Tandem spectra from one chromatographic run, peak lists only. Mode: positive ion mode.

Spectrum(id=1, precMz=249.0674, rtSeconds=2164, peak_mz=[117.080, 117.986, 132.149, 155.161, 161.183, 162.996, 167.147, 176.177, 207.151, 231.180], rel=[3, 23, 100, 3, 10, 4, 3, 15, 4, 21])

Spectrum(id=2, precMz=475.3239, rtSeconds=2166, peak_mz=[306.133, 307.135, 361.192, 362.196, 363.199, 417.252, 418.259, 419.261, 475.324], rel=[4, 5, 12, 68, 100, 2, 25, 90, 21])

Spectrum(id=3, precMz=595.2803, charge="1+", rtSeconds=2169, peak_mz=[239.206, 322.088, 339.302, 510.248, 519.362, 535.479, 536.289, 576.816, 577.728, 578.415], rel=[47, 51, 4, 6, 4, 5, 5, 9, 31, 100])

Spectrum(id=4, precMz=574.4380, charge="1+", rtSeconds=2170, peak_mz=[263.093, 386.335, 441.101, 455.290, 473.349, 516.299, 539.551, 556.603, 557.550, 566.065], rel=[30, 29, 29, 30, 53, 85, 87, 64, 100, 32])

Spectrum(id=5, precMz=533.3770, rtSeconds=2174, peak_mz=[396.862, 459.528, 473.498, 474.430, 475.390, 477.476, 497.337, 515.457, 516.254, 525.499], rel=[4, 5, 100, 19, 9, 4, 4, 27, 6, 8])

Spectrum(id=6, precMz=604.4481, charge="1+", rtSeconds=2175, peak_mz=[132.081, 240.838, 265.173, 298.819, 431.317, 473.483, 481.373, 519.228, 586.445, 587.090], rel=[100, 21, 17, 25, 26, 44, 16, 32, 100, 43])

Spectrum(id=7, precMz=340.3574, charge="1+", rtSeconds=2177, peak_mz=[102.097, 122.116, 236.261, 237.269, 242.724, 267.202, 282.232, 295.286, 324.142, 325.335], rel=[62, 42, 44, 54, 100, 56, 99, 66, 52, 87])

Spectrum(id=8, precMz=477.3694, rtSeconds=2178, peak_mz=[347.306, 364.319, 405.428, 419.300, 420.391, 421.308, 431.355, 435.841, 459.241, 460.486], rel=[12, 12, 12, 23, 30, 47, 26, 19, 100, 36])

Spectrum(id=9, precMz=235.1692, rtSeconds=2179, peak_mz=[58.990, 108.942, 118.072, 125.107, 130.981, 134.951, 137.048, 175.187, 217.189, 218.250], rel=[7, 6, 100, 5, 12, 5, 5, 5, 40, 4])

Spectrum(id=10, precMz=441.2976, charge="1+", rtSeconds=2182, peak_mz=[269.277, 283.355, 300.868, 315.237, 329.234, 353.192, 371.441, 381.225, 423.443, 424.468], rel=[26, 38, 37, 100, 26, 28, 26, 78, 93, 95])

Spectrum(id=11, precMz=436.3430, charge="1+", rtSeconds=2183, peak_mz=[391.245, 419.432], rel=[100, 31])

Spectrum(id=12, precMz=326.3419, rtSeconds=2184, peak_mz=[140.013, 175.023, 185.080, 224.239, 251.027, 267.044, 281.250, 284.298, 308.379, 309.339], rel=[8, 14, 8, 9, 100, 18, 15, 11, 46, 23])

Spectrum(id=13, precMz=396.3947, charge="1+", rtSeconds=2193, peak_mz=[118.108, 151.186, 177.101, 225.147, 336.693, 337.334, 349.346, 350.361, 361.340, 379.326], rel=[19, 13, 14, 19, 24, 28, 15, 36, 15, 100])

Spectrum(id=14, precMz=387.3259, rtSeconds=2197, peak_mz=[171.982, 173.111, 189.211, 201.132, 219.271, 247.158, 331.318, 369.367, 370.437, 382.048], rel=[6, 7, 6, 100, 11, 7, 6, 68, 15, 7])

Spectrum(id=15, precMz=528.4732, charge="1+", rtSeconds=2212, peak_mz=[360.280, 364.029, 443.296, 468.543, 472.421, 486.586, 493.712, 510.656, 511.522, 520.117], rel=[17, 18, 18, 18, 17, 19, 25, 41, 100, 14])

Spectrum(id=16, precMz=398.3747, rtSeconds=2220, peak_mz=[111.023, 128.127, 299.285, 321.339, 338.312, 340.229, 366.891, 378.256, 380.406, 381.365], rel=[9, 29, 54, 9, 48, 25, 11, 18, 100, 51])

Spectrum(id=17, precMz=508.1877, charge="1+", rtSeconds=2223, peak_mz=[237.068, 311.212, 458.406, 459.175, 489.953, 490.573, 491.502], rel=[37, 4, 7, 100, 8, 23, 11])

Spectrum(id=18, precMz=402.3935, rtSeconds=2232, peak_mz=[97.063, 114.979, 190.175, 283.307, 317.197, 342.236, 349.312, 384.360, 385.318, 393.376], rel=[4, 58, 6, 39, 6, 16, 7, 20, 100, 5])

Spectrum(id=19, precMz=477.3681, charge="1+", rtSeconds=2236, peak_mz=[137.084, 164.110, 247.163, 377.209, 417.423, 421.439, 441.329, 459.457, 460.483, 469.177], rel=[7, 7, 5, 11, 20, 14, 7, 100, 35, 7])

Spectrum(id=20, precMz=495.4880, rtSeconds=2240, peak_mz=[257.306, 265.275, 371.241, 410.164, 439.258, 452.664, 477.502, 478.544, 486.077, 487.916], rel=[13, 9, 17, 19, 64, 20, 100, 67, 14, 9])

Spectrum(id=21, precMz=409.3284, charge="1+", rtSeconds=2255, peak_mz=[123.022, 125.092, 137.102, 149.156, 151.086, 321.368, 367.366, 373.297, 391.463, 392.309], rel=[14, 11, 10, 8, 10, 9, 7, 17, 100, 16])

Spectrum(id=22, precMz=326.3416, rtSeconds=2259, peak_mz=[174.978, 180.172, 183.172, 198.234, 251.012, 262.171, 266.247, 267.155, 284.235, 309.296], rel=[33, 14, 12, 11, 100, 12, 28, 9, 14, 50])

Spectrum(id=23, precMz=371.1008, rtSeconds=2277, peak_mz=[129.026, 147.134, 241.144, 259.190, 268.329, 326.380, 352.387, 353.372, 354.354, 355.076], rel=[12, 12, 12, 30, 12, 13, 73, 46, 4, 100])

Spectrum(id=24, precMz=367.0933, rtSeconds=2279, peak_mz=[180.146, 249.291, 265.180, 267.303, 283.245, 309.081, 311.141, 325.191, 340.148, 349.425], rel=[5, 5, 6, 6, 6, 30, 5, 5, 11, 100])

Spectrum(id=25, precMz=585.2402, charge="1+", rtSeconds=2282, peak_mz=[211.183, 339.990, 566.915, 568.117], rel=[25, 23, 7, 100])

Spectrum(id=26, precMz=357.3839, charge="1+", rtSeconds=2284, peak_mz=[184.189, 207.262, 217.163, 286.090, 312.345, 316.939, 335.207, 339.119, 340.240, 349.235], rel=[5, 7, 4, 6, 100, 7, 12, 32, 11, 8])

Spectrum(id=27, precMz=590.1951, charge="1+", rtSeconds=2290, peak_mz=[434.701, 447.272, 458.651, 505.411, 517.536, 530.485, 554.685, 571.763, 573.323, 574.083], rel=[10, 8, 7, 14, 14, 10, 8, 34, 100, 9])

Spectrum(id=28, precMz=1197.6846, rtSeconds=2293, peak_mz=[336.083, 704.619, 722.829, 884.744, 1179.824], rel=[13, 2, 2, 64, 100])

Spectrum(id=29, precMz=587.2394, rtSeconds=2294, peak_mz=[211.133, 212.035, 213.243, 340.086, 341.148, 342.103, 529.554, 568.906, 569.610, 570.287], rel=[23, 4, 9, 4, 4, 7, 4, 11, 27, 100])

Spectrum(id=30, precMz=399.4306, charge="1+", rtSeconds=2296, peak_mz=[129.061, 199.131, 255.239, 273.265, 299.163, 300.285, 311.270, 353.409, 381.420, 382.394], rel=[16, 12, 100, 26, 87, 5, 6, 7, 30, 5])

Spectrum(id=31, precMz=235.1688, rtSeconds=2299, peak_mz=[97.078, 118.072, 119.134, 145.110, 147.099, 173.109, 189.126, 192.864, 207.157, 217.262], rel=[8, 100, 13, 12, 12, 10, 9, 12, 11, 49])

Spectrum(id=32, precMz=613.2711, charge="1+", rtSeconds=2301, peak_mz=[209.094, 357.216, 358.254, 530.363, 551.538, 577.614, 594.642, 595.665, 596.717, 603.784], rel=[22, 31, 40, 29, 30, 26, 37, 100, 90, 26])

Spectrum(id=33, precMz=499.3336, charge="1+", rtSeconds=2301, peak_mz=[387.208, 443.271, 499.333], rel=[14, 100, 14])

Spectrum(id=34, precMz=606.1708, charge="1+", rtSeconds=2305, peak_mz=[184.032, 265.277, 333.142, 503.654, 546.566, 570.624, 574.826, 587.746, 588.647, 589.691], rel=[11, 11, 8, 13, 13, 8, 8, 15, 100, 7])

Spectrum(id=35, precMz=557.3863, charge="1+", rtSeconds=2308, peak_mz=[437.312, 479.340, 497.710, 501.304, 513.909, 521.297, 522.603, 538.754, 539.677, 540.520], rel=[21, 15, 21, 21, 33, 22, 14, 19, 97, 100])

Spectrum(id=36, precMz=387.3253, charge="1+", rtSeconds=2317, peak_mz=[172.154, 173.147, 201.085, 219.142, 229.134, 243.235, 331.225, 352.418, 369.338, 370.335], rel=[3, 8, 100, 6, 5, 7, 13, 37, 38, 62])

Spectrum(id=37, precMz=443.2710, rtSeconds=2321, peak_mz=[301.121, 324.364, 367.312, 383.323, 384.956, 387.196, 388.056, 398.301, 425.346, 426.368], rel=[4, 9, 4, 5, 10, 100, 13, 5, 45, 11])

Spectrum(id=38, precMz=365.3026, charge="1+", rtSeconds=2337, peak_mz=[137.085, 165.115, 237.255, 239.288, 251.085, 267.243, 281.276, 305.353, 323.336, 348.426], rel=[27, 41, 29, 60, 37, 28, 60, 100, 33, 40])

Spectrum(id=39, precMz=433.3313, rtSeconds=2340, peak_mz=[85.110, 127.142, 141.054, 275.210, 289.100, 293.220, 307.223, 320.959, 415.429, 416.351], rel=[39, 45, 66, 38, 43, 100, 62, 44, 47, 31])

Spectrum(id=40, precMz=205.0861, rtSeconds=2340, peak_mz=[106.984, 123.114, 134.096, 149.133, 162.929, 164.921, 187.110, 187.924, 191.802, 205.089], rel=[23, 25, 22, 50, 71, 52, 28, 100, 28, 80])

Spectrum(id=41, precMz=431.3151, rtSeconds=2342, peak_mz=[98.984, 125.132, 149.023, 208.952, 210.949, 311.295, 312.298, 343.014, 361.028, 375.207], rel=[100, 26, 55, 38, 19, 14, 14, 16, 12, 32])

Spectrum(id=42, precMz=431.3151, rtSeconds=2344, peak_mz=[125.028, 141.155, 273.042, 289.221, 291.172, 307.165, 311.353, 320.926, 375.313, 413.475], rel=[99, 52, 39, 52, 32, 100, 36, 62, 81, 74])

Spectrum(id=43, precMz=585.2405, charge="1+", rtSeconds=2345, peak_mz=[211.116, 340.188, 451.515, 487.493, 494.462, 500.465, 566.558, 567.681, 568.467, 576.111], rel=[29, 15, 11, 15, 10, 10, 10, 71, 100, 14])

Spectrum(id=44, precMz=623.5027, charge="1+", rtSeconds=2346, peak_mz=[199.188, 267.228, 337.373, 339.365, 361.425, 393.435, 563.551, 567.626, 605.884, 606.641], rel=[10, 6, 28, 100, 13, 5, 10, 11, 16, 10])

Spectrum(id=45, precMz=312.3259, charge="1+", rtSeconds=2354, peak_mz=[123.075, 154.152, 162.108, 210.171, 249.156, 252.289, 255.175, 269.164, 277.324, 295.265], rel=[34, 26, 23, 20, 44, 57, 54, 31, 24, 100])

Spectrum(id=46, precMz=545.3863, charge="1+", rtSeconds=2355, peak_mz=[184.078, 471.439, 482.409, 485.372, 487.438, 499.111, 500.481, 510.314, 527.459, 528.451], rel=[22, 24, 27, 50, 46, 22, 59, 28, 100, 36])

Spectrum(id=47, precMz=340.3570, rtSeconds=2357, peak_mz=[123.147, 136.078, 250.109, 266.281, 268.301, 284.291, 297.221, 305.311, 322.240, 323.293], rel=[11, 8, 8, 5, 34, 100, 6, 5, 12, 10])

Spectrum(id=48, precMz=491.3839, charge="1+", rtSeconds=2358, peak_mz=[428.336, 431.376, 433.419, 435.378, 455.500, 461.528, 473.536, 474.526, 481.970, 483.360], rel=[13, 28, 14, 15, 15, 8, 100, 11, 11, 8])

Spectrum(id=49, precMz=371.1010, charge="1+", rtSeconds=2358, peak_mz=[129.054, 149.045, 266.999, 268.263, 281.051, 285.009, 299.061, 342.373, 352.361, 355.069], rel=[4, 4, 34, 4, 9, 100, 5, 10, 4, 74])

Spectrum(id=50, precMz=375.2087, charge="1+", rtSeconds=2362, peak_mz=[263.083, 270.243, 319.146, 375.208], rel=[21, 1, 72, 100])

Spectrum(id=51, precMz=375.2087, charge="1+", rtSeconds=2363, peak_mz=[151.139, 169.195, 235.125, 258.295, 290.147, 319.269, 320.300, 357.417, 358.152, 359.102], rel=[4, 4, 5, 3, 4, 100, 5, 14, 6, 38])

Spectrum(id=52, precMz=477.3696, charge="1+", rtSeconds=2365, peak_mz=[123.161, 222.242, 417.444, 419.463, 432.269, 435.529, 438.009, 441.366, 459.539, 460.364], rel=[5, 5, 19, 18, 32, 10, 4, 7, 100, 48])

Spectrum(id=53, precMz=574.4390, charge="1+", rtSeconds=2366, peak_mz=[339.384, 413.299, 512.744, 516.784, 518.508, 538.396, 539.584, 555.560, 556.858, 557.658], rel=[68, 45, 45, 82, 76, 68, 47, 49, 100, 71])

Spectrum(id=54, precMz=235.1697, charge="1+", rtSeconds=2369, peak_mz=[85.017, 118.094, 129.020, 131.866, 165.151, 175.155, 189.115, 199.177, 217.181], rel=[3, 100, 4, 3, 24, 32, 36, 5, 30])

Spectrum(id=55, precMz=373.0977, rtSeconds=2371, peak_mz=[267.000, 268.995, 271.091, 281.060, 283.051, 283.263, 285.009, 286.009, 287.006, 357.067], rel=[3, 17, 3, 3, 3, 5, 11, 12, 51, 100])

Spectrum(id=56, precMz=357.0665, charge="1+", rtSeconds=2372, peak_mz=[91.057, 128.952, 266.999, 267.999, 268.996, 270.971, 285.009, 286.010, 287.007, 357.067], rel=[2, 2, 7, 6, 26, 3, 22, 21, 73, 100])

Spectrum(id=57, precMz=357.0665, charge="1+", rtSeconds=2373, peak_mz=[189.076, 231.257, 245.111, 269.082, 271.113, 286.154, 287.095, 299.162, 301.180, 340.296], rel=[23, 25, 57, 82, 52, 31, 100, 27, 27, 28])

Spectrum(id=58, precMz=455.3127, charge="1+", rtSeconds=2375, peak_mz=[315.168, 329.261, 343.328, 371.316, 395.200, 397.277, 413.331, 437.464, 438.483, 447.504], rel=[44, 73, 17, 21, 41, 18, 43, 100, 56, 22])

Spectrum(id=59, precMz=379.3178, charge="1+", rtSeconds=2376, peak_mz=[111.094, 123.134, 137.148, 179.183, 207.223, 239.247, 250.252, 319.285, 361.323, 362.305], rel=[8, 9, 11, 7, 13, 27, 7, 16, 100, 17])

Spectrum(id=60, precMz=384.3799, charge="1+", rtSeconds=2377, peak_mz=[146.141, 154.993, 203.258, 270.279, 272.308, 285.291, 324.141, 326.016, 338.319, 367.364], rel=[8, 9, 10, 10, 9, 17, 18, 9, 12, 100])

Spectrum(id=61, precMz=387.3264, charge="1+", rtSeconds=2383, peak_mz=[117.062, 151.118, 173.051, 201.062, 203.058, 219.185, 303.181, 327.369, 369.391, 370.394], rel=[4, 5, 10, 100, 4, 13, 6, 4, 27, 9])

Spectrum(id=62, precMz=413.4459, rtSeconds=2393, peak_mz=[111.044, 171.005, 187.065, 189.016, 301.140, 302.144, 389.417, 390.960, 405.650, 408.233], rel=[2, 11, 3, 27, 100, 11, 2, 2, 3, 2])

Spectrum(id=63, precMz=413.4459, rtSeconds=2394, peak_mz=[128.993, 255.158, 301.168, 321.230, 353.337, 377.065, 395.345, 396.334, 397.218, 404.929], rel=[7, 15, 76, 4, 9, 7, 100, 28, 4, 11])

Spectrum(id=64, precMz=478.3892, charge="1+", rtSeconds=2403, peak_mz=[153.958, 433.337, 434.342, 438.074, 461.400, 462.342], rel=[5, 13, 100, 2, 18, 4])

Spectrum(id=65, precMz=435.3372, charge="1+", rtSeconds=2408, peak_mz=[85.071, 86.080, 127.112, 128.101, 141.035, 276.325, 291.030, 295.288, 309.226, 323.095], rel=[44, 48, 100, 73, 73, 59, 51, 53, 55, 60])

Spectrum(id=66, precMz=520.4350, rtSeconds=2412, peak_mz=[171.155, 197.105, 435.398, 465.452, 476.314, 478.500, 501.540, 502.762, 503.389, 504.003], rel=[17, 8, 8, 9, 13, 8, 7, 58, 100, 7])

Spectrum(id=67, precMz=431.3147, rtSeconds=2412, peak_mz=[98.984, 125.132, 149.023, 208.953, 210.950, 315.145, 343.015, 361.024, 372.967, 405.490], rel=[100, 16, 23, 48, 22, 7, 15, 16, 9, 7])

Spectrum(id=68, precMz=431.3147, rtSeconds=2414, peak_mz=[125.072, 141.177, 209.002, 273.188, 289.176, 307.312, 319.047, 320.969, 413.389, 414.328], rel=[63, 38, 19, 30, 65, 31, 30, 72, 100, 20])

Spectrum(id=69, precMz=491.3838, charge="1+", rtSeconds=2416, peak_mz=[179.092, 197.167, 319.284, 431.365, 433.519, 447.683, 473.484, 474.422, 477.003, 483.171], rel=[17, 7, 8, 43, 11, 8, 100, 24, 14, 13])

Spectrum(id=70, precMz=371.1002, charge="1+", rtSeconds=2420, peak_mz=[128.967, 147.105, 241.238, 259.185, 268.334, 353.417, 355.116], rel=[11, 7, 6, 21, 6, 5, 100])

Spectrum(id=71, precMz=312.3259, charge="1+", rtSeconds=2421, peak_mz=[123.093, 129.006, 136.047, 152.158, 187.002, 201.174, 226.247, 270.231, 292.263, 295.345], rel=[97, 70, 66, 65, 73, 87, 71, 64, 100, 70])

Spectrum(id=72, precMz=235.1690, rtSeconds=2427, peak_mz=[83.090, 121.038, 133.108, 175.110, 177.077, 179.214, 189.124, 191.106, 193.089, 217.227], rel=[5, 5, 6, 7, 4, 16, 7, 4, 21, 100])

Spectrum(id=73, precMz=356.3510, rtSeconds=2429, peak_mz=[128.099, 268.142, 271.285, 296.130, 297.268, 300.365, 310.315, 312.092, 315.179, 338.393], rel=[6, 19, 11, 9, 11, 15, 20, 7, 19, 100])

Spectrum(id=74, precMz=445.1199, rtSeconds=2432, peak_mz=[139.047, 149.058, 167.000, 307.207, 333.267, 389.462, 409.368, 427.369, 428.282, 429.109], rel=[12, 4, 4, 28, 5, 5, 5, 31, 6, 100])

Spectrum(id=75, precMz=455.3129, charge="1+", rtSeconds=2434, peak_mz=[315.311, 329.381, 367.280, 371.452, 395.473, 397.349, 419.445, 437.425, 438.454, 447.027], rel=[88, 75, 17, 15, 15, 14, 12, 100, 29, 11])

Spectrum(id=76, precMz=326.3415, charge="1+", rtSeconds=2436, peak_mz=[98.988, 172.046, 183.033, 239.278, 251.020, 266.132, 268.290, 280.327, 308.361, 309.308], rel=[10, 16, 23, 22, 100, 11, 14, 11, 40, 17])

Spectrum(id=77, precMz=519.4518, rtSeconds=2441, peak_mz=[257.189, 347.194, 405.468, 406.412, 407.385, 446.397, 461.420, 501.520, 504.430, 508.063], rel=[9, 9, 18, 70, 100, 10, 10, 59, 12, 13])

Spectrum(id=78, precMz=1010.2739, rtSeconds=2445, peak_mz=[340.102, 457.212, 560.306, 636.415, 654.405, 658.167, 836.997, 922.381, 966.756, 992.507], rel=[29, 11, 10, 96, 100, 17, 18, 13, 11, 22])

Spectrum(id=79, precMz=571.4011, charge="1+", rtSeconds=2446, peak_mz=[223.090, 337.240, 511.231, 513.380, 525.654, 552.751, 553.678, 554.561, 562.862, 563.681], rel=[28, 23, 45, 48, 30, 25, 100, 94, 93, 43])

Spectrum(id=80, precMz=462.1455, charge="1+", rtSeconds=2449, peak_mz=[163.006, 360.304, 374.419, 399.191, 401.492, 402.395, 416.165, 426.320, 443.527, 445.215], rel=[2, 3, 2, 3, 3, 7, 4, 2, 15, 100])

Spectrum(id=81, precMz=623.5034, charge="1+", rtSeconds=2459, peak_mz=[143.105, 213.220, 313.270, 337.307, 367.288, 533.659, 549.597, 579.144, 605.603, 606.522], rel=[31, 27, 100, 27, 48, 25, 24, 30, 64, 37])

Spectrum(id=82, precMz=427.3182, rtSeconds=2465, peak_mz=[128.964, 203.131, 217.078, 269.188, 287.218, 307.336, 315.313, 367.387, 385.317, 409.418], rel=[19, 11, 16, 100, 21, 23, 23, 12, 8, 28])

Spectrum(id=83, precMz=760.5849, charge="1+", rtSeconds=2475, peak_mz=[154.965, 183.930, 353.031, 503.226, 564.502, 574.523, 575.588, 619.625, 699.580, 743.293], rel=[4, 100, 3, 3, 2, 4, 18, 9, 3, 12])

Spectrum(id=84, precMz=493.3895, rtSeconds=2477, peak_mz=[180.990, 237.292, 265.285, 349.402, 367.250, 391.471, 435.443, 437.422, 475.555, 476.357], rel=[6, 16, 12, 23, 6, 5, 12, 23, 100, 21])

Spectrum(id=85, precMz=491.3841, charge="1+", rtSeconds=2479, peak_mz=[329.197, 384.416, 431.442, 445.519, 446.452, 449.235, 472.846, 473.566, 474.536, 482.884], rel=[7, 8, 19, 35, 19, 10, 16, 100, 18, 16])

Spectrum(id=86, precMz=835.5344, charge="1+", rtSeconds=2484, peak_mz=[184.063, 185.009, 497.377, 499.454, 650.681, 748.720, 773.017, 775.367, 776.722, 805.907], rel=[11, 13, 12, 10, 32, 53, 12, 15, 100, 14])

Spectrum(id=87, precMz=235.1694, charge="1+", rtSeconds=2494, peak_mz=[95.043, 118.131, 138.101, 175.223, 179.196, 191.120, 193.088, 207.186, 217.230], rel=[4, 100, 7, 14, 5, 6, 24, 22, 61])

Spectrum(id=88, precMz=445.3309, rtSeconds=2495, peak_mz=[85.069, 138.993, 141.030, 287.057, 289.183, 305.232, 307.116, 427.429, 429.117, 437.024], rel=[9, 34, 13, 8, 17, 10, 64, 25, 100, 12])

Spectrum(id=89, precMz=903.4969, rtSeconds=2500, peak_mz=[268.969, 286.980, 287.954, 375.241, 485.291, 625.514, 639.520, 647.408, 819.151], rel=[3, 100, 3, 2, 5, 2, 11, 11, 2])

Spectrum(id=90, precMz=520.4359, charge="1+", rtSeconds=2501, peak_mz=[133.045, 177.213, 192.152, 337.237, 476.475, 478.515, 485.594, 487.945, 502.562, 503.478], rel=[9, 9, 8, 9, 23, 11, 15, 15, 56, 100])

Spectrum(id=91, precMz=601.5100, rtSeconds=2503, peak_mz=[241.251, 313.326, 314.287, 315.346, 543.582, 565.500, 573.962, 583.516, 584.463, 593.575], rel=[4, 47, 100, 74, 4, 7, 4, 19, 21, 6])

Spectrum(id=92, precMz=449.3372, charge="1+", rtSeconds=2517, peak_mz=[137.128, 365.682, 387.803, 389.394, 391.436, 403.465, 417.466, 431.412, 432.254, 433.171], rel=[9, 10, 9, 11, 8, 9, 11, 100, 8, 16])

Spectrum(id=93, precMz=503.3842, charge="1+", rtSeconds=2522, peak_mz=[293.218, 373.193, 431.727, 444.723, 445.449, 457.701, 461.324, 485.445, 486.472, 497.431], rel=[15, 15, 12, 14, 35, 12, 14, 100, 44, 14])

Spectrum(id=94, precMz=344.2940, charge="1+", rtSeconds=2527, peak_mz=[106.034, 222.011, 241.290, 244.095, 254.271, 259.016, 284.278, 300.063, 325.995, 327.281], rel=[11, 12, 21, 14, 82, 6, 13, 16, 53, 100])

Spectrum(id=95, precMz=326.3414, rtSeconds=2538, peak_mz=[133.105, 222.039, 251.132, 253.105, 266.039, 268.275, 291.272, 308.355, 309.306, 318.384], rel=[10, 12, 100, 9, 11, 10, 19, 40, 27, 35])

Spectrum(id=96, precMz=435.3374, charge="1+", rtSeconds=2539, peak_mz=[127.157, 128.141, 142.106, 275.225, 276.273, 277.247, 289.324, 290.222, 291.289, 377.464], rel=[49, 39, 77, 37, 100, 94, 50, 92, 72, 44])

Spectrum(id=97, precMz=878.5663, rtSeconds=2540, peak_mz=[287.043, 472.441, 479.297, 625.427, 651.384, 776.712, 790.077, 793.557, 842.283, 861.813], rel=[100, 8, 8, 10, 8, 11, 8, 13, 10, 11])

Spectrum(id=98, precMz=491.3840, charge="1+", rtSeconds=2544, peak_mz=[368.426, 372.085, 431.509, 433.065, 446.363, 447.540, 472.670, 473.527, 474.433, 482.550], rel=[6, 12, 25, 9, 28, 12, 8, 100, 15, 14])

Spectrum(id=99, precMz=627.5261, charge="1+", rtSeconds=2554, peak_mz=[171.060, 203.224, 215.232, 269.339, 315.288, 339.326, 340.331, 341.340, 394.462, 609.584], rel=[3, 5, 2, 4, 3, 62, 100, 69, 3, 7])

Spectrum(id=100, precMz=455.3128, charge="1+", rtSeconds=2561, peak_mz=[315.259, 329.282, 367.269, 383.408, 394.393, 395.344, 419.398, 437.433, 438.455, 446.944], rel=[25, 26, 11, 14, 8, 21, 20, 100, 39, 11])

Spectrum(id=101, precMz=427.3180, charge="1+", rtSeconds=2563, peak_mz=[111.005, 128.842, 185.089, 203.172, 231.226, 269.220, 287.290, 315.283, 367.375, 409.365], rel=[6, 17, 17, 14, 5, 100, 18, 29, 8, 38])

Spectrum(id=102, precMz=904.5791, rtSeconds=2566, peak_mz=[287.000, 339.356, 402.464, 456.416, 599.657, 844.536, 851.825, 879.672, 886.161, 886.893], rel=[100, 37, 51, 26, 48, 33, 18, 37, 39, 33])

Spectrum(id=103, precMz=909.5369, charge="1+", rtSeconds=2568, peak_mz=[265.009, 283.019, 284.022, 285.023, 339.289, 340.293, 626.524, 627.526, 648.503, 649.508], rel=[4, 100, 26, 14, 3, 4, 5, 8, 6, 12])

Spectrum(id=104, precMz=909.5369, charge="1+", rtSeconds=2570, peak_mz=[283.070, 284.059, 285.169, 625.786, 626.714, 627.785, 647.726, 648.634, 649.625, 667.780], rel=[23, 8, 4, 3, 7, 8, 18, 36, 100, 5])

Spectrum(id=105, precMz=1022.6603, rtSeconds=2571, peak_mz=[518.727, 520.730, 536.614, 680.735, 903.755, 937.710, 953.115, 962.725, 986.695, 1004.842], rel=[22, 22, 36, 32, 16, 36, 18, 32, 18, 100])

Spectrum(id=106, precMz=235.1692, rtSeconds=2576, peak_mz=[118.119, 148.993, 161.046, 165.176, 175.200, 189.085, 193.074, 199.161, 217.151, 217.856], rel=[98, 12, 10, 9, 6, 10, 6, 17, 100, 5])

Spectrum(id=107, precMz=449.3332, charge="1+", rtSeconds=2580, peak_mz=[85.118, 99.018, 141.129, 143.138, 290.133, 291.203, 307.265, 308.328, 309.249, 431.478], rel=[35, 17, 57, 26, 37, 31, 36, 79, 100, 92])

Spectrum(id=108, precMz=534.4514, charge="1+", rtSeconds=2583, peak_mz=[335.201, 404.429, 447.451, 459.906, 476.508, 498.441, 507.615, 516.534, 517.445, 525.528], rel=[7, 7, 11, 8, 18, 13, 13, 100, 36, 13])

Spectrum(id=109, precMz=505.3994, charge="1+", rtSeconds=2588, peak_mz=[383.220, 391.197, 401.162, 410.277, 415.314, 460.424, 461.538, 473.367, 487.522, 496.765], rel=[6, 9, 6, 7, 9, 6, 7, 5, 100, 17])

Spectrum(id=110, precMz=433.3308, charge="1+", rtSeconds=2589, peak_mz=[85.011, 99.033, 127.028, 141.034, 148.953, 275.036, 289.087, 293.204, 307.177, 415.473], rel=[29, 15, 44, 58, 49, 100, 87, 17, 25, 5])

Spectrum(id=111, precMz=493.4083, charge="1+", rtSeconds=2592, peak_mz=[308.262, 433.376, 437.375, 447.397, 448.406, 475.396, 476.429], rel=[2, 4, 9, 17, 100, 13, 4])

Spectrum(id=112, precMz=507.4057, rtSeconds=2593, peak_mz=[197.092, 222.196, 225.115, 241.045, 253.232, 451.502, 469.169, 475.019, 489.545, 490.514], rel=[6, 6, 16, 6, 12, 10, 7, 6, 100, 20])

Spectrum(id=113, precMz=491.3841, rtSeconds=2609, peak_mz=[123.102, 379.359, 431.409, 435.426, 445.825, 446.518, 449.532, 473.004, 474.489, 483.071], rel=[45, 33, 69, 33, 61, 76, 40, 95, 52, 100])

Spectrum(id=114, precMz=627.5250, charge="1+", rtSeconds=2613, peak_mz=[266.310, 269.254, 270.258, 271.300, 339.322, 340.344, 341.362, 344.376, 394.381, 609.682], rel=[3, 5, 7, 4, 52, 100, 79, 3, 4, 3])

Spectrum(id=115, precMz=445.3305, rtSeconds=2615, peak_mz=[85.072, 139.058, 141.051, 149.009, 287.073, 289.096, 305.293, 307.155, 427.457, 429.106], rel=[14, 54, 38, 11, 31, 49, 13, 45, 47, 100])

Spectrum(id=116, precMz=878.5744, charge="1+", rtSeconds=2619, peak_mz=[287.050, 339.361, 568.844, 596.371, 693.693, 738.173, 786.518, 791.662, 819.606, 860.828], rel=[24, 25, 28, 21, 21, 24, 20, 100, 25, 37])

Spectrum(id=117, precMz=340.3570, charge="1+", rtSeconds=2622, peak_mz=[228.189, 248.794, 256.227, 266.227, 267.031, 298.195, 304.278, 305.272, 322.297, 325.100], rel=[8, 18, 10, 17, 8, 11, 18, 7, 100, 8])

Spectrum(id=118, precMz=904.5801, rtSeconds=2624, peak_mz=[286.971, 457.383, 470.457, 625.667, 641.695, 808.652, 817.427, 879.529, 886.853, 887.966], rel=[100, 11, 10, 11, 24, 9, 15, 10, 19, 20])

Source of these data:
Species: Homo sapiens
Instrument: LTQ Orbitrap Velos
Study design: Primary human lung fibroblasts were infected with recombinant MERS coronavirus (icMERS-CoV) or mock-infected, and cells were collected over a 0 to 48 h time course for lipidomics. The design compares infected with time-matched mock cells, with five replicates per condition.
Method: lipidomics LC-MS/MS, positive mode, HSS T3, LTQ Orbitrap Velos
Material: primary lung fibroblasts
Treatment: mock infection (no virus)
Time: 12 h
Title: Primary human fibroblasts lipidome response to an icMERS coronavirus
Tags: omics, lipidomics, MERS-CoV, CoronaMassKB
